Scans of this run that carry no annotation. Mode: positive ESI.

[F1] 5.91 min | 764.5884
m/e, relative abundance
184.0736, 56
337.2737, 8
623.5011, 100
706.5330, 22

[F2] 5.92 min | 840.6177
m/e, relative abundance
184.0736, 14
782.5685, 100
840.6080, 41

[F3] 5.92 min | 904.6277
m/e, relative abundance
341.3053, 10
627.5316, 100
887.5605, 18

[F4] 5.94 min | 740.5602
m/e, relative abundance
184.0738, 18
599.5024, 41
740.5518, 100

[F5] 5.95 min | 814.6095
m/e, relative abundance
184.0731, 13
341.3047, 4
342.3092, 5
343.3132, 3
627.5324, 14
628.5331, 20
629.5396, 100
673.5164, 6
756.5525, 29

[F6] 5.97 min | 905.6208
m/e, relative abundance
341.3048, 3
627.5336, 17
628.5378, 100
888.5677, 18

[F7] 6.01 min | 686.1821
m/e, relative abundance
207.0336, 7
223.0638, 13
266.9998, 11
281.0518, 29
297.0798, 10
341.0126, 5
355.0699, 100
371.1016, 58
373.0852, 6
429.0871, 13
686.1855, 83

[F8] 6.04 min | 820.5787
m/e, relative abundance
184.0730, 14
198.0868, 1
623.4999, 1
720.5734, 1
732.5303, 1
733.5521, 12
806.5616, 5
808.6054, 1
809.5703, 1
810.5692, 1
812.5673, 1
816.5760, 1
817.9798, 1
820.5773, 100

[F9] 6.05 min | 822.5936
m/e, relative abundance
184.0733, 14
603.5226, 1
721.5607, 1
735.5545, 1
740.5591, 1
740.5806, 1
763.4387, 1
763.4811, 1
764.5573, 22
769.4756, 1
805.5482, 1
806.5557, 2
807.5737, 1
816.5661, 1
822.5920, 100

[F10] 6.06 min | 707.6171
m/e, relative abundance
184.0735, 100
185.0767, 34
186.0782, 13

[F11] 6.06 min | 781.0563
m/e, relative abundance
184.0731, 37
185.0755, 2
478.3279, 6
534.5117, 2
549.4761, 2
550.3188, 6
550.3553, 3
571.4678, 5
572.4707, 4
575.5126, 6
597.4781, 6
623.4921, 2
652.9293, 6
721.4695, 8
722.4639, 3
722.5012, 4
732.5594, 23
733.5529, 17
751.5209, 3
754.5364, 19
755.5392, 19
781.0535, 100

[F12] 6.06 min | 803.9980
m/e, relative abundance
125.0024, 5
184.0732, 100
185.0771, 16
599.4874, 4
604.5573, 4
621.4854, 37
745.4594, 11
745.4890, 22
782.5167, 4
782.5691, 54
783.5519, 22
783.5771, 50
784.5449, 8
784.5752, 27

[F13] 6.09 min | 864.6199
m/e, relative abundance
184.0730, 11
522.5225, 5
540.5359, 10
806.5668, 100
864.6230, 31

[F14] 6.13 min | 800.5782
m/e, relative abundance
125.0038, 1
184.0739, 21
186.0827, 1
226.0840, 1
526.3304, 1
615.5339, 2
717.5986, 2
740.5793, 1
758.5818, 2
782.5700, 19
783.5363, 2
783.5790, 7
784.5771, 4
800.5786, 100

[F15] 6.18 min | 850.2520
m/e, relative abundance
147.0672, 2
184.0721, 3
207.0287, 2
221.0819, 3
223.0668, 4
266.9993, 7
281.0476, 11
297.0808, 3
341.0180, 10
355.0698, 41
371.1024, 20
429.0869, 17
445.1161, 18
503.1015, 5
519.1480, 3
577.1171, 2
577.1399, 3
790.5707, 3
799.2023, 3
815.2136, 14
815.2468, 4
850.2487, 100

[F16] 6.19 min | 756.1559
m/e, relative abundance
184.0737, 100
185.0768, 14
186.0806, 5
575.5096, 6
753.5754, 4

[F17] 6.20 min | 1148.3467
m/e, relative abundance
184.0746, 5
597.4818, 4
721.4771, 8
758.5660, 75
759.5731, 8
780.5483, 100
781.5493, 12
1148.3357, 22

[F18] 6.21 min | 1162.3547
m/e, relative abundance
184.0742, 10
758.5657, 100
759.5705, 11
780.5496, 5
781.5544, 3
782.5612, 5
808.5801, 52
809.5869, 4

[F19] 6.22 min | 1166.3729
m/e, relative abundance
184.0722, 11
758.5681, 100
759.5686, 18
782.5678, 46
783.5698, 5
808.5866, 6
809.5922, 6

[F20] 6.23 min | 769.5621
m/e, relative abundance
184.0737, 41
185.0764, 5
575.5010, 3
597.4843, 11
600.5027, 4
721.4757, 17
758.5646, 100
759.5737, 11

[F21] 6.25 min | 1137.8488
m/e, relative abundance
184.0713, 7
758.5693, 100
759.5728, 60
760.5508, 3
784.5972, 3
785.5910, 4
808.5833, 32

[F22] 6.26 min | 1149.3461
m/e, relative abundance
184.0722, 9
597.4722, 4
732.5497, 5
754.5955, 5
758.5223, 4
758.5671, 62
759.5610, 20
759.5849, 3
780.5176, 5
780.5425, 14
780.5733, 18
781.5482, 12
781.5657, 8
782.5508, 14
782.5884, 14
784.5569, 4
784.5795, 6
785.5930, 4
806.5751, 11
1149.3352, 100

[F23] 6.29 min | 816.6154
m/e, relative abundance
184.0733, 31
631.5583, 11
758.5681, 100
808.5834, 5

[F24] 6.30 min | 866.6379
m/e, relative abundance
184.0738, 13
605.5531, 7
606.5520, 43
808.5813, 100

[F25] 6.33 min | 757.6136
m/e, relative abundance
184.0730, 31
185.0779, 3
579.5432, 1
739.6041, 1
757.6035, 100

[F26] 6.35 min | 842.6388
m/e, relative abundance
184.0731, 13
784.5830, 100
842.6299, 29

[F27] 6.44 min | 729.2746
m/e, relative abundance
184.0719, 100

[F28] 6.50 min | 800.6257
m/e, relative abundance
184.0736, 25
742.5728, 100
772.5887, 4
773.5878, 3

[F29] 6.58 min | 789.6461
m/e, relative abundance
184.0731, 28
185.0737, 2
186.0765, 1
437.3152, 10
604.5308, 3
604.5554, 2
723.4926, 3
724.4982, 3
744.5844, 1
759.4858, 1
760.5869, 3
761.5849, 7
762.5859, 4
763.5832, 1
771.6276, 4
782.5435, 2
782.5733, 3
783.5473, 2
783.5736, 5
784.5807, 3
789.6412, 100

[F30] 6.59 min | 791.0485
m/e, relative abundance
184.0715, 8
605.5494, 82
606.5535, 100
607.5126, 3
650.5357, 11
723.5128, 3
731.4988, 8
761.5874, 5
782.5654, 5
791.0556, 12

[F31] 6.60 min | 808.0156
m/e, relative abundance
124.9979, 3
184.0732, 100
185.0792, 9
466.2828, 13
583.5176, 3
760.5749, 8
762.5929, 5
782.5667, 3

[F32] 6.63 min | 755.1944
m/e, relative abundance
327.2905, 6
328.2928, 6
613.5186, 18
614.5207, 100

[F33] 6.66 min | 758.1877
m/e, relative abundance
184.0737, 100
185.0761, 7

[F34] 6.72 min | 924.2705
m/e, relative abundance
221.0763, 2
223.0608, 1
266.9994, 3
281.0515, 7
297.0859, 1
339.0369, 1
341.0177, 12
355.0694, 24
371.1026, 26
429.0866, 23
445.1193, 13
503.1014, 5
519.1332, 1
651.1334, 1
782.5950, 1
823.6136, 1
837.6183, 2
873.2048, 2
889.1776, 1
889.2048, 3
889.2311, 11
924.2664, 100

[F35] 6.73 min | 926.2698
m/e, relative abundance
281.0502, 7
341.0243, 5
355.0686, 16
356.0716, 7
357.0696, 13
371.1005, 18
372.1101, 7
373.0968, 8
429.0867, 12
431.0877, 7
445.1200, 12
446.1076, 4
447.1164, 10
503.1001, 8
652.1659, 5
786.5721, 4
810.5897, 12
810.6302, 6
811.6045, 24
891.2079, 7
891.2266, 5
926.2675, 100

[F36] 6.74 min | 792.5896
m/e, relative abundance
184.0729, 12
607.5571, 2
651.5334, 35
792.5797, 100

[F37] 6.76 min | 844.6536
m/e, relative abundance
184.0733, 15
786.5993, 100
844.6470, 33

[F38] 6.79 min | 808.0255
m/e, relative abundance
184.0733, 52
185.0745, 6
603.5419, 3
625.5146, 26
749.5059, 28
786.5978, 79
787.6039, 100
788.6055, 45

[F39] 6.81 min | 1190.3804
m/e, relative abundance
184.0717, 6
749.5077, 6
786.5994, 71
787.6028, 8
808.5790, 100
809.5858, 12
1190.3796, 24

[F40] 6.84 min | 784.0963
m/e, relative abundance
184.0723, 100
185.0764, 7

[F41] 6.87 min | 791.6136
m/e, relative abundance
184.0714, 14
185.0774, 5
186.0789, 4
605.5483, 6
606.5518, 71
628.5265, 2
650.5184, 20
668.5151, 2
732.5018, 4
735.5791, 4
737.5190, 3
748.4992, 12
774.5974, 14
786.5970, 17
791.6125, 100

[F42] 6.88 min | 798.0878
m/e, relative abundance
184.0726, 100
185.0768, 11
608.5679, 16
625.5056, 4
749.5104, 5
750.5128, 6
786.5994, 46
787.6025, 43
798.0818, 19

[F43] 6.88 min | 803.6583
m/e, relative abundance
184.0731, 24
185.0756, 1
413.2645, 1
720.5927, 1
743.5697, 1
744.5830, 2
745.5908, 24
785.6486, 2
803.6571, 100

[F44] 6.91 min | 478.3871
m/e, relative abundance
88.1132, 100
478.3932, 65

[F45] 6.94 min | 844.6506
m/e, relative abundance
184.0728, 17
786.5971, 100

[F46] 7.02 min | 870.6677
m/e, relative abundance
184.0730, 10
812.6133, 100
870.6646, 21

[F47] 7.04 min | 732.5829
m/e, relative abundance
184.0728, 18
591.5328, 40
732.5817, 100

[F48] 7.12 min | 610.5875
m/e, relative abundance
59.0635, 18
252.2680, 1
264.2736, 3
311.2534, 3
312.2646, 2
337.2740, 2
339.2717, 2
339.2964, 1
369.3589, 1
369.3830, 1
534.5146, 5
534.5336, 5
552.5171, 1
575.4913, 11
575.5425, 1
592.5576, 1
593.4991, 6
610.5864, 100

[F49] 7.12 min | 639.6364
m/e, relative abundance
88.1140, 42
264.2654, 6
283.2608, 2
516.5233, 2
534.5245, 15
552.5055, 1
552.5427, 10
566.3643, 2
622.3073, 6
622.4042, 4
639.6371, 100

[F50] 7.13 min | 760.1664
m/e, relative abundance
184.0734, 100
185.0763, 7

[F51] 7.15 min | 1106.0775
m/e, relative abundance
184.0702, 3
264.2670, 14
504.5152, 4
516.5025, 8
534.5215, 53
535.5229, 100
536.5287, 56
552.5349, 20
553.5314, 35
553.5502, 18
554.5363, 14
554.5554, 12
810.5800, 6
830.1078, 3
1106.0681, 70

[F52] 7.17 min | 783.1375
m/e, relative abundance
124.9975, 4
184.0731, 100
185.0757, 7
355.3356, 18
599.5761, 10
600.5598, 7
641.5386, 61
641.5821, 5
642.5322, 27
642.5521, 60
642.5755, 7
759.5627, 8
760.5812, 36
760.6103, 8
760.6483, 8
775.5468, 11
776.5494, 14
777.5724, 5

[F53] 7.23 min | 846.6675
m/e, relative abundance
184.0733, 18
788.6137, 100

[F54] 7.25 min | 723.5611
m/e, relative abundance
580.5342, 29
581.5395, 18
582.5442, 100
723.5609, 79

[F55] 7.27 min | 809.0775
m/e, relative abundance
146.9771, 4
184.0741, 26
580.5261, 4
600.5645, 7
624.5674, 17
625.5688, 73
626.5764, 5
627.5327, 7
650.5868, 5
725.5414, 3
748.5546, 20
749.5654, 100
750.5232, 4
750.5654, 9
751.5131, 7
751.5411, 5
774.5674, 10
775.5798, 7
783.6470, 20
784.5737, 10
784.6332, 12
809.0709, 8

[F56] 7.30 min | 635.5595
m/e, relative abundance
335.2590, 8
336.2617, 9
337.2741, 18
338.2766, 22
339.2887, 11
340.2935, 12
600.5066, 100
618.5173, 57

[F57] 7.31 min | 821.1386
m/e, relative abundance
184.0733, 100
185.0735, 5
552.3347, 5
637.5833, 4
638.5875, 8
650.5822, 6
680.5782, 4
761.5428, 16
762.5487, 7
762.5709, 13
762.5974, 39
762.6418, 15
763.5977, 6
774.5853, 12
807.6323, 31
808.5565, 6
808.6357, 22
809.5829, 3
814.6077, 3

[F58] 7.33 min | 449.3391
m/e, relative abundance
59.0638, 59
162.9490, 6
410.3130, 13
419.3112, 38
419.8055, 12
449.3382, 100

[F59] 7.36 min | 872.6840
m/e, relative abundance
184.0733, 14
814.6302, 100

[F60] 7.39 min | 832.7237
m/e, relative abundance
184.0738, 90
185.0758, 14
773.5228, 5
773.6520, 7
774.6557, 100
814.6905, 3

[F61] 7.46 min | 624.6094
m/e, relative abundance
59.0627, 44
327.2559, 74
338.2924, 24
369.3408, 40
435.3504, 43
589.5139, 100
607.4162, 25
624.6121, 45

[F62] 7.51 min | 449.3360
m/e, relative abundance
59.0633, 73
162.9472, 11
222.0188, 6
262.2527, 16
381.1517, 3
410.3063, 17
419.3109, 100
419.8175, 11
449.3382, 95

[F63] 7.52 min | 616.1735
m/e, relative abundance
498.1606, 1
557.1620, 10
614.1789, 1
616.1772, 100

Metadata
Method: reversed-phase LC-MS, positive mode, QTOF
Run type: pooled QC
Title: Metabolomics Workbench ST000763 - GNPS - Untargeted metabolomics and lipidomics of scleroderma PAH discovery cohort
